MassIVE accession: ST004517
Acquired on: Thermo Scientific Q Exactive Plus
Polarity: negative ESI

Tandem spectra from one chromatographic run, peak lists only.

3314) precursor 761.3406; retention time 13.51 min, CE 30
productMz = [61.9882,112.9855,180.9728,255.2330];
intensity = [9,100,28,5];

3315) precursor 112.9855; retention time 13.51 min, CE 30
productMz = [52.9582,64.8240,65.7390,68.3491,97.4364,97.4419,105.0891];
intensity = [18,18,17,100,30,40,17];

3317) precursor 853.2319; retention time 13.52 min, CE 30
productMz = [137.0031,148.1613,508.0827,617.6119,687.1351,853.2249];
intensity = [34,31,45,38,100,96];

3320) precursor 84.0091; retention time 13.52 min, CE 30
productMz = [69.0510,82.0287];
intensity = [100,31];

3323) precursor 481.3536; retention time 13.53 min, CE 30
productMz = [96.9600,463.3438,481.3562];
intensity = [100,8,61];

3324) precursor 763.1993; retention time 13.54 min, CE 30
productMz = [60.9619,74.8887,75.0543,84.0090,103.0398,112.9852,120.8553,236.9446,241.1046,277.8139];
intensity = [31,29,33,100,46,66,31,34,34,31];

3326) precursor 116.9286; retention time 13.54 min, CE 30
productMz = [59.2867,59.7598,64.8305,84.7700,91.5479,92.9063,97.4384,100.0821];
intensity = [14,17,15,18,16,16,100,18];

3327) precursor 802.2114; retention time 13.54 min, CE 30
productMz = [57.9755,84.0090,91.0810,118.1212,122.9061,158.8892,182.1150];
intensity = [9,100,6,6,6,5,6];

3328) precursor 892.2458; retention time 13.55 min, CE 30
productMz = [62.9752,84.0090,166.9769,246.1244,293.2733,483.7216];
intensity = [11,100,12,11,11,13];

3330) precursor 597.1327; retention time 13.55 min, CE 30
productMz = [90.9123,110.9108,151.1409,310.1204,357.8947];
intensity = [70,78,82,87,100];

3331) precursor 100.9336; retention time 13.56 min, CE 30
productMz = [50.3342,54.7245,70.6281,76.2041,85.1486];
intensity = [76,81,92,100,81];

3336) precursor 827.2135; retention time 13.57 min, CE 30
productMz = [84.0090,224.1758,312.8513,394.0967,395.0197,620.3550,658.5421,772.6996];
intensity = [100,54,62,59,60,71,63,70];

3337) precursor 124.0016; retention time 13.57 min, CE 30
productMz = [53.9917,58.4228,59.9903,70.1562,70.6248,71.4238,78.1489,92.8758];
intensity = [100,94,82,74,97,86,89,85];

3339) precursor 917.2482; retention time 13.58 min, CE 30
productMz = [160.9134,261.8462,723.4268,772.7325,917.2433];
intensity = [46,41,67,62,100];

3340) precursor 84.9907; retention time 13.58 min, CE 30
productMz = [52.5412,62.3662,66.7150];
intensity = [94,100,96];

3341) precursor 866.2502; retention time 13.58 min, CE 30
productMz = [84.0091,177.0515,222.9397,235.0393,550.3405,748.0153,750.9489,772.6805];
intensity = [100,20,17,20,19,21,18,25];

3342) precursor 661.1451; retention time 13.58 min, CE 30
productMz = [50.9561,61.9884,111.0033,398.2859,658.4634,661.1413];
intensity = [37,46,39,43,53,100];

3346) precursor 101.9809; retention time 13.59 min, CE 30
productMz = [66.6613,69.8579,72.9658,74.6803,75.3109,77.9735,78.2118,78.3773,91.8931,93.3113];
intensity = [99,79,70,73,77,89,74,91,100,82];

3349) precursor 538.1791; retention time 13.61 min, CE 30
productMz = [84.0090,255.2329,293.0726,435.1520];
intensity = [100,11,4,25];

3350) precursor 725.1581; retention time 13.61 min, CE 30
productMz = [159.8432,405.0372,493.0837,513.0886,705.1492,725.1575];
intensity = [14,14,18,18,19,100];

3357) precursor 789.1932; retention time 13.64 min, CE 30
productMz = [222.9492,241.0986,316.1894,557.1005,643.1369,714.6641,769.1862,772.4570,789.1942];
intensity = [15,14,13,19,21,14,20,21,100];

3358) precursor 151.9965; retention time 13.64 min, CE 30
productMz = [60.3462,61.7078,63.2309,69.0325,72.8608,84.9906,85.6427,95.9611,97.4394];
intensity = [37,37,39,77,34,100,34,36,71];

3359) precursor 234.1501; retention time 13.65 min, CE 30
productMz = [51.7528,57.9797,61.5720,88.2824,92.1319,115.1409,213.3336,234.1500];
intensity = [2,2,2,2,2,2,2,100];

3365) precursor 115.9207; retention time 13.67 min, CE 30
productMz = [73.7243,97.4412,102.6895];
intensity = [97,96,100];

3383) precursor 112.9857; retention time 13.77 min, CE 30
productMz = [53.9134,90.5140,94.0417];
intensity = [85,86,100];

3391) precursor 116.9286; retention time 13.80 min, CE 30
productMz = [54.9547,71.0197,71.2530,87.5039,98.3748];
intensity = [92,76,94,100,85];

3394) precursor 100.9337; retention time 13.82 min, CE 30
productMz = [64.7292,70.2600,84.6648];
intensity = [100,78,77];

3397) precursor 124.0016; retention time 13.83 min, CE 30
productMz = [56.9114,57.9382,59.0703,59.9970,60.0022,60.0123,61.9958,64.9945,70.9005,77.0243,86.1092,91.8710,97.9102,104.9625,105.0842,105.9703,115.9462];
intensity = [74,78,73,88,79,70,93,82,77,86,83,80,76,73,90,75,100];

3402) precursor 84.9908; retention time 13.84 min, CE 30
productMz = [61.9817,63.1078,70.4557];
intensity = [65,59,100];

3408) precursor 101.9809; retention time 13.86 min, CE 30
productMz = [56.0594,73.1713,77.5675,88.5905,91.3908];
intensity = [83,79,83,90,100];

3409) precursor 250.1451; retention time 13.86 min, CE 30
productMz = [250.0910,250.1448,250.1992];
intensity = [1,100,1];

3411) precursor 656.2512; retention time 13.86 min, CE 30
productMz = [72.9201,73.0310,261.8859,313.7876,573.1671,656.2509];
intensity = [5,2,1,1,3,100];

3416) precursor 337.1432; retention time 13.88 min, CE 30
productMz = [80.8974,88.9388,136.9812,225.0156];
intensity = [83,94,100,92];

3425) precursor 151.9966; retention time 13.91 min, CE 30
productMz = [65.5820,70.6260,78.9204,84.9908,100.5484,135.7738];
intensity = [47,72,51,100,50,60];

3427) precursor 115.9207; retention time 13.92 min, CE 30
productMz = [56.4921,58.6135,69.5197,69.5228,72.7587,91.1817,97.4382];
intensity = [49,53,100,92,57,50,81];

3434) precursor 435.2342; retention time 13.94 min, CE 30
productMz = [112.9856,299.2595,300.2635,367.2466,368.2506];
intensity = [100,92,7,80,8];

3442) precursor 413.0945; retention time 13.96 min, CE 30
productMz = [50.6393,61.1310,62.7704,104.5653,130.0876,375.6262];
intensity = [46,40,38,43,100,49];

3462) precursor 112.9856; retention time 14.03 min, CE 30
productMz = [52.0314,58.0355,67.0721,78.0114,83.9337,91.9442,98.1071,100.8764,104.8546,105.9568];
intensity = [70,69,100,74,93,97,82,91,83,87];

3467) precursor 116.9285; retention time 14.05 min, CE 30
productMz = [53.7346,61.9675,70.4961];
intensity = [63,61,100];

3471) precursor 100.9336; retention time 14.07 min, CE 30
productMz = [50.7016,68.4391,96.2854,97.4374,97.4433];
intensity = [26,100,31,63,38];
